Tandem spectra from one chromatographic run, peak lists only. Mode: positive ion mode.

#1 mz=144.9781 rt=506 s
mz[131.9557]=14; mz[121.9682]=100; mz[104.0441]=27; mz[103.9522]=16

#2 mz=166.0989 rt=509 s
mz[166.0973]=100; mz[125.0817]=2; mz[124.0852]=18; mz[120.0797]=3

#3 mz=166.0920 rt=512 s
mz[125.0926]=12; mz[125.0678]=31; mz[124.0851]=100; mz[84.0658]=20

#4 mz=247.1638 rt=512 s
mz[247.1645]=11; mz[166.0983]=14; mz[165.0928]=14; mz[163.0868]=9; mz[148.0833]=21; mz[124.0856]=100

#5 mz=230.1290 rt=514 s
mz[190.0977]=71; mz[172.0335]=100; mz[98.0608]=90

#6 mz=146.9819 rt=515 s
mz[146.9801]=100; mz[133.9571]=11; mz[130.0207]=15; mz[123.9716]=7; mz[121.9612]=16; mz[120.0593]=12; mz[104.0445]=69

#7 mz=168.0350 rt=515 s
mz[168.0371]=100; mz[151.0102]=89; mz[150.0677]=36; mz[150.0235]=40; mz[126.0697]=41; mz[124.1179]=54

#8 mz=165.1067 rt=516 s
mz[148.0597]=49; mz[124.0827]=100; mz[123.0875]=55

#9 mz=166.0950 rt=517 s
mz[166.0965]=100; mz[148.0874]=1; mz[138.0655]=2; mz[124.0875]=17; mz[120.0823]=2; mz[114.0660]=1; mz[107.0630]=2

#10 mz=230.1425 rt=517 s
mz[189.1094]=57; mz[155.1332]=100

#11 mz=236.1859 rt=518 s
mz[236.1857]=62; mz[230.1639]=6; mz[86.0960]=100

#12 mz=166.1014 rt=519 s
mz[166.0977]=100; mz[150.0148]=1; mz[149.0797]=3; mz[148.0879]=6; mz[127.0679]=1; mz[125.0682]=2; mz[124.0854]=12; mz[81.0420]=4

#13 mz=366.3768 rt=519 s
mz[366.3731]=100; mz[322.1121]=12; mz[306.0321]=8; mz[285.2935]=35; mz[284.2899]=75; mz[253.1371]=10; mz[234.0520]=3; mz[160.0853]=14

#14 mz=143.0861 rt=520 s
mz[102.0552]=38; mz[101.0680]=100; mz[85.0346]=36

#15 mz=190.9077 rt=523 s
mz[173.0766]=46; mz[173.0318]=100; mz[150.0593]=99; mz[147.0923]=81; mz[110.0588]=93; mz[107.0585]=47; mz[87.9769]=82

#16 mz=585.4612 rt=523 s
mz[583.2293]=67; mz[582.4455]=62; mz[426.9694]=66; mz[411.3592]=100; mz[330.2184]=61; mz[253.1530]=74; mz[175.1266]=66; mz[169.0804]=82; mz[135.1169]=82; mz[83.0840]=98

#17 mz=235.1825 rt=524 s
mz[235.1798]=100; mz[218.1116]=5; mz[204.1048]=4; mz[177.0756]=6; mz[176.0766]=4; mz[148.0160]=4; mz[124.0860]=4; mz[86.0970]=29

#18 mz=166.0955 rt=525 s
mz[166.0969]=100; mz[149.0822]=2; mz[125.0917]=2; mz[125.0643]=3; mz[124.0848]=16; mz[120.0821]=3; mz[83.0579]=2; mz[82.0279]=1

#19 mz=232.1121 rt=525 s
mz[232.1105]=81; mz[215.0394]=51; mz[213.2320]=33; mz[190.8981]=100; mz[189.1149]=76; mz[175.1295]=70; mz[171.0653]=60; mz[124.0840]=85

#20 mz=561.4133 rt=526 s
mz[561.4124]=100; mz[559.4224]=23; mz[542.4451]=12; mz[452.3416]=12; mz[282.2710]=12; mz[263.1512]=18; mz[255.2619]=16; mz[237.2324]=14; mz[223.0997]=12; mz[184.8893]=19

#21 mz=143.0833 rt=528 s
mz[143.0819]=100; mz[126.0577]=28; mz[121.9662]=17; mz[102.0172]=4; mz[101.0733]=85

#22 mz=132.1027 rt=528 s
mz[132.1028]=100; mz[121.9672]=11; mz[86.2787]=2

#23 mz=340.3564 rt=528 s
mz[340.3517]=100; mz[284.1367]=17; mz[268.1581]=24; mz[175.0881]=36; mz[169.0319]=28; mz[153.0990]=21

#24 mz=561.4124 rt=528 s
mz[561.4119]=100; mz[559.1393]=11; mz[519.2828]=11; mz[443.0376]=15; mz[376.2230]=11; mz[321.2628]=13; mz[282.2743]=13; mz[277.1262]=11; mz[275.1224]=12; mz[124.0875]=18

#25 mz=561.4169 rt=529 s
mz[561.4182]=100; mz[559.4299]=12; mz[523.4872]=10; mz[281.3029]=14; mz[275.1149]=10; mz[217.1219]=15; mz[203.0344]=11; mz[172.0670]=13; mz[126.0608]=17; mz[125.0944]=11

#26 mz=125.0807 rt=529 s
mz[125.0839]=100; mz[97.0410]=9

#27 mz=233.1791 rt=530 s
mz[216.0731]=100; mz[215.0452]=92; mz[208.9153]=57; mz[208.2474]=33; mz[194.1064]=84; mz[192.8907]=57; mz[190.9003]=51; mz[159.0687]=87; mz[147.0502]=87

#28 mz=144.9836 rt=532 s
mz[144.9812]=79; mz[129.0227]=5; mz[128.1385]=7; mz[121.9662]=100; mz[121.9241]=5; mz[105.9523]=6; mz[104.0448]=35; mz[103.9519]=8; mz[87.0229]=6

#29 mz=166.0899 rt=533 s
mz[151.0123]=30; mz[125.0825]=39; mz[125.0592]=15; mz[124.0861]=100; mz[85.0387]=33

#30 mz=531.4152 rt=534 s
mz[367.1465]=18; mz[346.2299]=18; mz[345.2049]=43; mz[291.1992]=100; mz[274.1868]=23; mz[273.1873]=57; mz[152.0014]=21; mz[123.0113]=34; mz[105.0026]=59; mz[99.1179]=32

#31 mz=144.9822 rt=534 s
mz[144.9796]=53; mz[131.9643]=12; mz[129.0279]=8; mz[121.9647]=100; mz[104.0471]=18; mz[103.9581]=7; mz[87.0134]=3

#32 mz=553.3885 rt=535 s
mz[553.3925]=100; mz[551.6509]=5; mz[550.6609]=4; mz[343.1618]=8; mz[315.1771]=6; mz[313.1783]=36; mz[262.2478]=10; mz[211.1405]=4; mz[195.1400]=5; mz[187.1446]=4

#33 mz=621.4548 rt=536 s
mz[621.4473]=99; mz[540.0089]=100; mz[477.9879]=28; mz[475.9989]=26; mz[413.9738]=21; mz[393.9668]=32; mz[333.9647]=20; mz[309.9464]=20; mz[248.9111]=21; mz[245.9410]=20

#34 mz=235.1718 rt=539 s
mz[194.1309]=92; mz[191.0126]=77; mz[190.0129]=20; mz[176.0668]=75; mz[104.0124]=100; mz[86.0897]=52

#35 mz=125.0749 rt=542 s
mz[107.0566]=100; mz[97.0738]=93

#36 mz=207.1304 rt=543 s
mz[190.0982]=19; mz[189.0901]=20; mz[176.8676]=7; mz[166.1269]=25; mz[166.1019]=49; mz[165.1155]=100; mz[165.0729]=8; mz[148.0845]=14; mz[125.0678]=21

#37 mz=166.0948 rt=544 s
mz[166.0972]=100; mz[150.0668]=2; mz[138.1655]=2; mz[125.0879]=4; mz[125.0702]=3; mz[124.0874]=20; mz[120.0794]=2; mz[111.9167]=2; mz[99.0493]=2; mz[95.0832]=2

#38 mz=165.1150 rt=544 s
mz[165.1126]=100; mz[148.0879]=4; mz[125.0695]=13; mz[124.0854]=39; mz[81.0419]=7

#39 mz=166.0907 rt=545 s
mz[151.0181]=15; mz[148.0860]=8; mz[125.0671]=8; mz[124.0883]=100; mz[98.0711]=15

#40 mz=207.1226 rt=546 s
mz[207.1263]=100; mz[166.1096]=21; mz[166.0885]=4; mz[165.1161]=54; mz[164.1101]=10; mz[149.0874]=10; mz[148.0869]=12; mz[123.0549]=11

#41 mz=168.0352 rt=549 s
mz[168.0380]=100; mz[166.1070]=20; mz[152.0047]=10; mz[151.0532]=17; mz[151.0129]=16; mz[125.0863]=14; mz[124.0898]=5; mz[98.0677]=16

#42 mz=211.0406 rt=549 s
mz[211.0367]=13; mz[194.0873]=25; mz[194.0149]=20; mz[169.0811]=11; mz[168.0775]=100; mz[152.0061]=46

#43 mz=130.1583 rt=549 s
mz[130.1606]=100; mz[89.0652]=4

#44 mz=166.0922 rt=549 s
mz[125.0743]=37; mz[124.0863]=100

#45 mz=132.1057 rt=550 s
mz[132.1020]=100; mz[121.9664]=37; mz[87.0996]=13; mz[86.0979]=28

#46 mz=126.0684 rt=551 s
mz[126.0659]=100; mz[84.0451]=6

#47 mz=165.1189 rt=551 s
mz[148.0875]=16; mz[124.0870]=100

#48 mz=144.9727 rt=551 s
mz[131.9623]=15; mz[121.9668]=100; mz[104.0447]=14; mz[102.0676]=7; mz[98.0954]=3

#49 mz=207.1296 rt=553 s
mz[191.1201]=14; mz[178.1011]=8; mz[166.0989]=10; mz[165.1129]=100; mz[149.0854]=4; mz[124.0873]=11

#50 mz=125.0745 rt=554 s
mz[106.9972]=93; mz[83.0589]=100

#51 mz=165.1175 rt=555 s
mz[125.9154]=10; mz[125.0749]=39; mz[124.0878]=100; mz[107.0598]=24

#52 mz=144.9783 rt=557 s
mz[144.9805]=100; mz[131.9571]=6; mz[121.9657]=78; mz[104.0428]=18; mz[103.9556]=7; mz[85.0437]=11; mz[84.0586]=7

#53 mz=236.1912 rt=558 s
mz[193.1289]=48; mz[190.0165]=47; mz[169.0329]=55; mz[168.0349]=48; mz[86.0967]=100

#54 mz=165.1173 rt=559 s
mz[149.0770]=12; mz[124.0859]=100; mz[107.0751]=18; mz[83.0597]=19

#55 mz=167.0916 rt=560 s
mz[148.0978]=19; mz[126.0696]=32; mz[124.0884]=100; mz[121.0369]=21; mz[112.0424]=19

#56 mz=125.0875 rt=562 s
mz[125.0852]=14; mz[125.0418]=1; mz[124.0868]=100; mz[124.0550]=1

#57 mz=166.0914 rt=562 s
mz[150.0869]=23; mz[137.0845]=17; mz[125.0767]=36; mz[124.0872]=100; mz[107.0594]=13

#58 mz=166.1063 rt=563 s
mz[150.0559]=23; mz[139.0864]=14; mz[125.0768]=25; mz[124.0878]=100; mz[121.0746]=28; mz[86.0355]=29

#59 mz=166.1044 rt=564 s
mz[151.0086]=12; mz[148.0811]=28; mz[148.0553]=14; mz[125.0800]=15; mz[124.0848]=100

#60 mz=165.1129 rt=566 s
mz[165.1093]=100; mz[124.0842]=44; mz[83.0563]=17

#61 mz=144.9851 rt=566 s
mz[133.9640]=8; mz[132.9593]=7; mz[131.9623]=11; mz[122.9687]=4; mz[121.9647]=100; mz[104.0449]=9; mz[103.9521]=7

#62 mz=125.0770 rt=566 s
mz[125.0866]=22; mz[124.0870]=100; mz[124.0356]=2

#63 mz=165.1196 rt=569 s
mz[148.0817]=28; mz[142.9683]=20; mz[137.0960]=17; mz[125.0684]=33; mz[124.0821]=100

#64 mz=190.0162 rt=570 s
mz[173.0298]=81; mz[148.0089]=71; mz[147.0498]=37; mz[147.0215]=14; mz[146.0582]=100; mz[105.0056]=35

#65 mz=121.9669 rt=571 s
mz[122.1034]=34; mz[122.0699]=65; mz[121.9660]=100

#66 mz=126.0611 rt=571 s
mz[83.0853]=100

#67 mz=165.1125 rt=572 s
mz[165.1117]=58; mz[148.0849]=3; mz[124.0865]=100

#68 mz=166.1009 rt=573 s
mz[125.0757]=39; mz[124.0851]=100; mz[85.0415]=37; mz[83.0677]=42

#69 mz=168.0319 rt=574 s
mz[152.0093]=55; mz[151.0095]=100; mz[125.0859]=24; mz[125.0684]=17; mz[109.0751]=11; mz[108.0658]=39; mz[100.0329]=21

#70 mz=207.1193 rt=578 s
mz[170.0350]=26; mz[166.0962]=20; mz[165.1104]=100; mz[164.1120]=51; mz[164.0822]=28; mz[147.0927]=49; mz[126.0870]=16; mz[112.0772]=44

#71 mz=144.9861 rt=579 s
mz[144.9827]=93; mz[132.9637]=10; mz[131.9649]=16; mz[121.9677]=100

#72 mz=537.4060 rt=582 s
mz[413.2729]=43; mz[392.9368]=43; mz[363.2408]=43; mz[332.9858]=41; mz[326.9971]=76; mz[282.2740]=100; mz[281.2768]=77; mz[277.0274]=55; mz[257.1686]=47; mz[168.0336]=71

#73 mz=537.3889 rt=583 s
mz[537.3940]=100; mz[520.5127]=19; mz[497.3225]=19; mz[489.7974]=15; mz[473.3596]=17; mz[315.8240]=14; mz[283.2868]=15; mz[282.2814]=37; mz[200.0985]=17; mz[168.0397]=26

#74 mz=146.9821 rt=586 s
mz[146.9792]=55; mz[130.0250]=16; mz[123.9634]=100; mz[118.9758]=5; mz[104.0485]=12; mz[87.0239]=18

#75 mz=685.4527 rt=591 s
mz[667.5209]=86; mz[664.0385]=86; mz[496.2707]=100; mz[468.9293]=80; mz[308.1616]=89; mz[307.1450]=86; mz[212.0442]=77; mz[166.1253]=93; mz[140.0710]=86; mz[118.0934]=81

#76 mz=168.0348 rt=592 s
mz[168.0309]=100; mz[151.0078]=16; mz[125.0900]=96; mz[108.9985]=54; mz[108.0556]=73; mz[107.0509]=96

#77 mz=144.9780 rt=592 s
mz[144.9790]=100; mz[122.0991]=5; mz[121.9638]=68; mz[103.9562]=13

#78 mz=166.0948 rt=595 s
mz[166.0968]=100; mz[124.0845]=26; mz[97.0673]=1; mz[85.0392]=4; mz[82.9429]=4

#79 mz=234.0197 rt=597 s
mz[217.0676]=63; mz[216.9870]=37; mz[190.0220]=100; mz[186.8840]=50; mz[104.0082]=44; mz[86.0979]=78

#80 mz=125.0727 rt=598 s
mz[125.0737]=100; mz[115.9628]=16

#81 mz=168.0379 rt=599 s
mz[168.0356]=100; mz[152.0058]=54; mz[151.0066]=65; mz[125.0864]=40; mz[85.0395]=34

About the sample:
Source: Homo sapiens
Mass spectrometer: maXis
Preparation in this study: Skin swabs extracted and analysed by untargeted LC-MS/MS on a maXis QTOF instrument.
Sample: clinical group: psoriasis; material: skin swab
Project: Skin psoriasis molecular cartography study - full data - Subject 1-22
